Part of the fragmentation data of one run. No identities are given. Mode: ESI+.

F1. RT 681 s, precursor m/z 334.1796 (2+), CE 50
72.0809 (7%),
86.0600 (100%),
127.0868 (17%),
140.0832 (6%),
143.0812 (20%),
146.5161 (6%),
155.0819 (5%),
169.0966 (6%),
193.8153 (5%),
228.3986 (18%),
228.4314 (27%),
255.1453 (7%),
312.1686 (9%),
329.1941 (8%),
400.2316 (20%),
460.1590 (6%),
497.2854 (10%),
554.3040 (11%)

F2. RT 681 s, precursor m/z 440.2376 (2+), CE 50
98.4023 (14%),
109.5671 (16%),
127.0867 (100%),
140.9021 (13%),
155.0815 (20%),
166.6308 (13%),
170.1089 (14%),
171.0771 (25%),
228.4016 (73%),
228.4336 (76%),
244.1655 (16%),
477.4521 (15%),
555.3307 (19%),
605.9781 (17%),
725.3911 (75%),
847.0386 (15%)

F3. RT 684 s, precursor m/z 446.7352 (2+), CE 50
93.7350 (14%),
127.0869 (34%),
129.1025 (23%),
141.1023 (22%),
154.3616 (17%),
155.0815 (32%),
171.0759 (29%),
228.4173 (100%),
497.2823 (24%),
554.3069 (31%),
625.3411 (28%),
779.4271 (19%)

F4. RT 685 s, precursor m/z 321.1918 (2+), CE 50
70.0651 (96%),
84.0807 (100%),
100.0760 (19%),
110.0711 (62%),
191.3061 (9%),
228.3990 (25%),
228.4305 (45%),
239.2470 (11%),
263.1394 (11%)

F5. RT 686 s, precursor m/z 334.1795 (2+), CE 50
72.0809 (32%),
86.0602 (49%),
101.3370 (13%),
125.0113 (12%),
127.0866 (13%),
128.7866 (11%),
145.3998 (13%),
228.4090 (100%),
228.4397 (27%),
256.6253 (12%),
345.9748 (12%)

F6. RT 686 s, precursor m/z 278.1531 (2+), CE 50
61.0107 (27%),
70.0650 (15%),
70.9784 (7%),
84.0806 (100%),
104.0529 (39%),
129.1025 (22%),
130.0862 (28%),
147.1131 (19%),
150.6356 (8%),
166.4807 (8%),
197.7909 (8%),
228.3997 (29%),
228.4327 (32%),
270.5604 (7%),
328.0566 (8%),
370.7987 (9%)

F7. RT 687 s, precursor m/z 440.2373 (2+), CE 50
127.0863 (64%),
134.4541 (8%),
136.0759 (31%),
136.5965 (9%),
143.0820 (9%),
155.0827 (12%),
171.0750 (12%),
228.4177 (100%),
638.4462 (10%),
725.3910 (42%),
839.3056 (9%),
843.3708 (10%)

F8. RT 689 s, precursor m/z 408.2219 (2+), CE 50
86.0601 (44%),
93.8690 (11%),
98.9287 (12%),
101.0714 (13%),
127.0227 (11%),
228.4173 (100%),
270.6679 (13%),
427.2808 (15%)

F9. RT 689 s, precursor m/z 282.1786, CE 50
94.0025 (37%),
151.0842 (53%),
169.0947 (100%),
212.1732 (35%),
282.1809 (83%)

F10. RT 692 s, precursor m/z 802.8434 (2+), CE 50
157.2718 (9%),
165.1023 (9%),
171.0767 (10%),
228.4036 (100%),
228.4363 (64%),
333.1582 (11%),
411.2384 (9%),
575.7630 (10%),
657.2383 (9%),
731.7992 (9%),
842.3618 (9%),
957.9656 (11%),
1169.5131 (11%),
1518.0442 (10%)

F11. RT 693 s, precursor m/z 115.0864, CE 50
70.0650 (100%),
81.1617 (3%),
87.0746 (3%),
88.8148 (3%),
115.0870 (7%)

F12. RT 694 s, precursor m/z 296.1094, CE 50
84.0807 (100%),
129.1026 (5%),
175.1710 (4%),
175.9282 (4%)

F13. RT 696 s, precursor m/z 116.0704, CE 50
70.0650 (100%),
116.0705 (20%)

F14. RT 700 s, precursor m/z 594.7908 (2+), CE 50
124.8031 (8%),
228.4175 (100%),
696.5009 (10%)

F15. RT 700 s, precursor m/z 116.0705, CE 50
70.0650 (100%),
116.0705 (21%)

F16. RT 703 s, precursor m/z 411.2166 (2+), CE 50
86.0601 (16%),
127.0864 (73%),
155.0815 (20%),
171.0768 (22%),
228.4044 (100%),
228.4365 (52%),
268.1306 (11%),
667.3471 (51%)

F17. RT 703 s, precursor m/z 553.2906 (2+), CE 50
127.0874 (19%),
129.1027 (49%),
155.0827 (14%),
171.0774 (16%),
180.5659 (12%),
182.7253 (13%),
203.0430 (16%),
228.4169 (100%),
337.2605 (12%),
371.2333 (13%),
382.7088 (15%),
423.3123 (13%),
551.0054 (15%),
654.6586 (14%),
667.3423 (20%),
747.3779 (17%),
764.4037 (19%),
821.4305 (32%)

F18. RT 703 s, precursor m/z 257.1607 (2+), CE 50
67.0541 (7%),
68.2330 (6%),
69.0698 (6%),
70.0651 (100%),
84.0807 (62%),
85.0395 (5%),
86.0963 (28%),
93.6750 (5%),
97.0393 (6%),
98.0603 (23%),
98.0963 (85%),
110.0709 (9%),
112.0869 (20%),
113.0344 (6%),
115.0862 (7%),
125.0347 (6%),
129.1026 (8%),
139.0866 (25%),
175.1192 (17%),
201.0999 (7%),
209.0916 (9%),
228.4171 (23%),
288.2047 (12%)

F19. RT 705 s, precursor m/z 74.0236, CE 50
41.1471 (2%),
41.1921 (2%),
42.0337 (3%),
42.8269 (2%),
46.0286 (5%),
51.0158 (2%),
56.0494 (69%),
57.0334 (33%),
74.0236 (100%)

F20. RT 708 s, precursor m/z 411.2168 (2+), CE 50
86.0602 (17%),
114.7223 (5%),
127.0866 (100%),
138.3416 (4%),
143.0822 (9%),
155.0820 (18%),
171.0769 (16%),
180.4475 (5%),
228.4034 (23%),
228.4363 (19%),
255.1458 (6%),
381.3791 (5%),
396.1881 (6%),
460.9530 (5%),
475.2065 (5%),
554.2980 (10%),
666.1730 (5%),
667.3520 (60%),
668.3566 (8%),
748.8474 (5%)

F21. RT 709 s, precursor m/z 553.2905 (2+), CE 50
129.1015 (47%),
177.7679 (35%),
228.4067 (100%),
667.3485 (35%),
743.9097 (37%),
821.4304 (53%),
890.5304 (37%)

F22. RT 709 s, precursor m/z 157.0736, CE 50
83.0557 (3%),
83.0610 (6%),
84.0575 (2%),
84.0636 (14%),
93.0448 (3%),
94.0480 (10%),
95.0603 (3%),
96.0638 (7%),
110.0713 (25%),
111.0751 (100%)

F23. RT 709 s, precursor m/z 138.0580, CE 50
76.0304 (73%),
83.0600 (37%),
110.0611 (28%),
110.0714 (100%),
138.0550 (38%)

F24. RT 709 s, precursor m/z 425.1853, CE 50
70.0652 (82%),
91.4542 (52%),
110.0718 (65%),
136.0760 (86%),
157.5313 (53%),
212.7469 (58%),
228.4037 (58%),
228.4285 (100%)

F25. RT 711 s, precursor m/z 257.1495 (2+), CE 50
55.2382 (6%),
58.7274 (7%),
70.0650 (83%),
84.0807 (22%),
94.6905 (8%),
98.0601 (18%),
98.0964 (100%),
112.0872 (26%),
122.3414 (7%),
126.0546 (11%),
228.4234 (28%),
241.5224 (7%)

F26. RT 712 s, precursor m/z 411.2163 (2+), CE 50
86.0597 (26%),
104.1445 (5%),
107.6869 (4%),
114.0547 (6%),
127.0864 (100%),
141.1022 (6%),
143.0819 (11%),
155.0816 (22%),
156.3263 (5%),
170.0417 (11%),
171.0767 (19%),
175.1200 (8%),
200.1249 (5%),
208.1084 (7%),
212.1417 (6%),
228.3957 (12%),
228.4272 (50%),
255.1459 (6%),
323.7830 (5%),
411.2213 (17%),
538.3029 (5%),
554.3047 (14%),
667.3505 (69%),
668.3551 (9%)

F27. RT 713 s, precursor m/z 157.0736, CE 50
82.0528 (2%),
83.0557 (3%),
83.0609 (7%),
84.0574 (2%),
84.0635 (13%),
93.0441 (3%),
94.0480 (9%),
95.0604 (3%),
96.0637 (9%),
110.0711 (23%),
111.0750 (100%)

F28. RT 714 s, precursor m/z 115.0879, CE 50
59.0595 (14%),
70.0650 (100%),
87.0737 (63%),
98.0614 (31%),
115.0878 (98%)

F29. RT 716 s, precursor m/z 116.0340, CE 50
70.0650 (100%)

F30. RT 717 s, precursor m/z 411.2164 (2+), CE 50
86.0601 (17%),
101.2906 (4%),
114.2149 (5%),
115.0867 (5%),
127.0865 (100%),
143.0818 (16%),
153.3846 (5%),
155.0822 (22%),
171.0760 (14%),
228.4112 (31%),
231.4457 (5%),
255.1452 (9%),
282.1837 (5%),
298.0866 (6%),
312.1676 (6%),
346.8654 (4%),
438.7121 (5%),
497.2791 (7%),
554.3022 (11%),
650.3254 (6%),
667.3517 (74%),
668.3561 (17%),
811.0654 (4%)

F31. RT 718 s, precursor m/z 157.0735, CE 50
82.0528 (2%),
83.0557 (2%),
83.0608 (7%),
84.0574 (2%),
84.0635 (13%),
93.0446 (3%),
94.0479 (9%),
95.0601 (3%),
96.0636 (8%),
110.0711 (25%),
111.0751 (100%)

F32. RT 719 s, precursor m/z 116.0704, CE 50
70.0650 (100%),
116.0705 (20%)

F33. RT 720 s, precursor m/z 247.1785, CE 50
56.0494 (4%),
72.0806 (2%),
84.0807 (100%),
85.0840 (71%),
129.1023 (3%),
130.1057 (4%),
147.1131 (2%),
148.1166 (3%),
230.1576 (6%)

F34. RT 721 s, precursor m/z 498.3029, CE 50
70.0650 (100%),
180.8048 (59%),
331.8257 (68%)

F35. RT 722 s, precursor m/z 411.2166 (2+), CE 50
86.0601 (25%),
93.8157 (11%),
127.0866 (100%),
143.0811 (22%),
143.4331 (9%),
155.0820 (24%),
171.0769 (15%),
228.4105 (63%),
383.1914 (10%),
667.3521 (85%)

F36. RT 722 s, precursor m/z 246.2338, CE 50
56.0493 (3%),
84.0806 (100%),
129.1021 (5%),
147.1127 (4%),
229.1545 (4%)

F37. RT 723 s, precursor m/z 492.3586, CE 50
56.9117 (58%),
70.0651 (100%),
72.0811 (76%),
81.0116 (63%),
90.9731 (64%),
103.8707 (58%),
257.2316 (68%)

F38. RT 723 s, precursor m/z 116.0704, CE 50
70.0650 (100%),
116.0705 (21%)

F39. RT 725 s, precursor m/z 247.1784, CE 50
56.0495 (4%),
84.0807 (100%),
85.0840 (69%),
129.1023 (3%),
130.0862 (2%),
130.1058 (5%),
147.1128 (2%),
148.1163 (4%),
230.1585 (5%)

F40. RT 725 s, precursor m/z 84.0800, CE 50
42.0338 (1%),
51.9463 (1%),
56.0494 (24%),
84.0807 (100%)

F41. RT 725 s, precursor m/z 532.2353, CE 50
84.0443 (68%),
86.0599 (45%),
101.0709 (44%),
147.0765 (100%),
166.0273 (34%),
473.8802 (38%)

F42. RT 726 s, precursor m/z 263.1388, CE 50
70.0650 (100%),
86.0962 (5%),
106.9171 (3%),
199.1891 (3%)

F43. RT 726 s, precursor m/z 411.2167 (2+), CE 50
127.0869 (71%),
197.9704 (16%),
228.4109 (100%),
232.8080 (17%),
334.9256 (16%),
667.3539 (51%),
692.7602 (15%)

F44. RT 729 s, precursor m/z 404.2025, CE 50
72.0804 (100%),
84.0807 (68%),
129.1023 (84%),
137.9390 (67%)

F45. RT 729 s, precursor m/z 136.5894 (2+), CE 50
58.7520 (4%),
60.0556 (12%),
70.0650 (100%),
91.0545 (12%),
93.9740 (3%),
114.8737 (4%),
116.0709 (10%),
154.3291 (4%),
162.4031 (3%),
170.8823 (4%),
175.1190 (12%),
178.3756 (3%),
181.1151 (4%),
213.7210 (4%),
228.3996 (8%),
228.4299 (14%)

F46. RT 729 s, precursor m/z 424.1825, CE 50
84.0809 (57%),
110.0712 (100%),
229.1589 (33%),
292.1779 (50%)

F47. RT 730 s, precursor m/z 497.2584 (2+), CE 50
127.0866 (18%),
138.2154 (19%),
228.3665 (21%),
228.4241 (100%),
433.0396 (18%),
646.3148 (17%),
960.0272 (20%)

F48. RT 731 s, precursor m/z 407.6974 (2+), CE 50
92.8353 (19%),
224.7880 (16%),
228.4040 (100%),
228.4362 (57%),
653.3339 (20%)

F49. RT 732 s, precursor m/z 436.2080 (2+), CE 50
127.0869 (50%),
175.1207 (10%),
228.4176 (100%),
275.4815 (9%),
403.9681 (9%),
570.3011 (38%),
571.3057 (16%),
653.3392 (15%)

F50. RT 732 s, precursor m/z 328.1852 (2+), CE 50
69.9094 (7%),
70.0650 (60%),
72.0808 (23%),
84.0446 (18%),
90.3042 (7%),
95.0601 (10%),
97.5168 (7%),
100.8513 (7%),
112.0872 (7%),
115.0868 (9%),
161.5967 (7%),
181.0952 (7%),
181.1441 (6%),
211.6118 (10%),
228.4171 (100%),
247.1478 (10%),
328.1889 (8%),
369.6636 (7%)

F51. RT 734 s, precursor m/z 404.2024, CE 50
55.8963 (18%),
69.2569 (18%),
84.0806 (30%),
88.5923 (19%),
95.4319 (19%),
156.3669 (18%),
173.1274 (20%),
179.5111 (18%),
228.4240 (100%)

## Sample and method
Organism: Escherichia coli
Mass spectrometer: Thermo Orbitrap Exploris 240
Run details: strain: clinical isolate; time: 0 h; dose: 4x MIC; material: culture supernatant
Study: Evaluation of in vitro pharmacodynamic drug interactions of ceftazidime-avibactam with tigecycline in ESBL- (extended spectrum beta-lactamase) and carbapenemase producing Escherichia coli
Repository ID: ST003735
